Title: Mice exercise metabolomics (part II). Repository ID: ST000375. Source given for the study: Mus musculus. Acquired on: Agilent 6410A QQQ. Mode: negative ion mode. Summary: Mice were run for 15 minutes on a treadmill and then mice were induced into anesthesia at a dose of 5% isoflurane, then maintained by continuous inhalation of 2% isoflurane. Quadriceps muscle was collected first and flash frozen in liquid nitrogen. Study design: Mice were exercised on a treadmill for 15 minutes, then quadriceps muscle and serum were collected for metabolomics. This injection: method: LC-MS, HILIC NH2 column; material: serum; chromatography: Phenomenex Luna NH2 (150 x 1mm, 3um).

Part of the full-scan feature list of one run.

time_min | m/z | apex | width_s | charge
15.16 | 352.863 | 7.7e2 | 25 | -
15.16 | 198.960 | 7.4e2 | 5 | -
15.18 | 283.271 | 2.3e3 | 8 | -
15.18 | 461.276 | 1.4e3 | 15 | -
15.18 | 272.892 | 1.1e3 | 9 | -
15.18 | 172.837 | 1.0e3 | 27 | -
15.18 | 345.094 | 9.7e2 | 7 | -
15.20 | 212.934 | 1.2e3 | 24 | -
15.20 | 396.870 | 9.8e2 | 16 | -
15.20 | 169.838 | 7.7e2 | 19 | -
15.21 | 311.910 | 1.1e3 | 13 | -
15.21 | 313.909 | 9.8e2 | 14 | -
15.23 | 159.851 | 1.7e3 | 9 | -
15.25 | 330.925 | 1.7e3 | 30 | -
15.25 | 159.848 | 1.3e3 | 15 | -
15.25 | 193.059 | 1.2e3 | 26 | -
15.25 | 257.927 | 8.8e2 | 10 | -
15.25 | 346.882 | 7.5e2 | 23 | -
15.26 | 489.286 | 1.6e3 | 10 | 1
15.26 | 461.273 | 1.3e3 | 51 | -
15.26 | 208.072 | 1.0e3 | 16 | -
15.26 | 326.029 | 7.9e2 | 19 | -
15.28 | 170.839 | 1.2e3 | 15 | -
15.28 | 332.920 | 8.8e2 | 25 | -
15.30 | 250.985 | 1.6e3 | 25 | -
15.30 | 274.053 | 1.1e3 | 10 | -
15.30 | 136.895 | 9.8e2 | 7 | -
15.30 | 705.992 | 8.6e2 | 32 | -
15.30 | 227.205 | 7.9e2 | 12 | -
15.30 | 515.276 | 7.7e2 | 10 | -
15.31 | 161.845 | 1.7e3 | 65 | -
15.31 | 143.108 | 1.1e3 | 9 | -
15.31 | 171.140 | 9.4e2 | 15 | -
15.31 | 170.834 | 9.4e2 | 10 | -
15.31 | 352.859 | 7.7e2 | 25 | -
15.31 | 370.873 | 7.4e2 | 11 | -
15.33 | 327.021 | 1.3e3 | 61 | -
15.35 | 297.824 | 2.3e3 | 14 | -
15.35 | 209.068 | 8.1e2 | 17 | -
15.35 | 198.956 | 7.5e2 | 13 | -
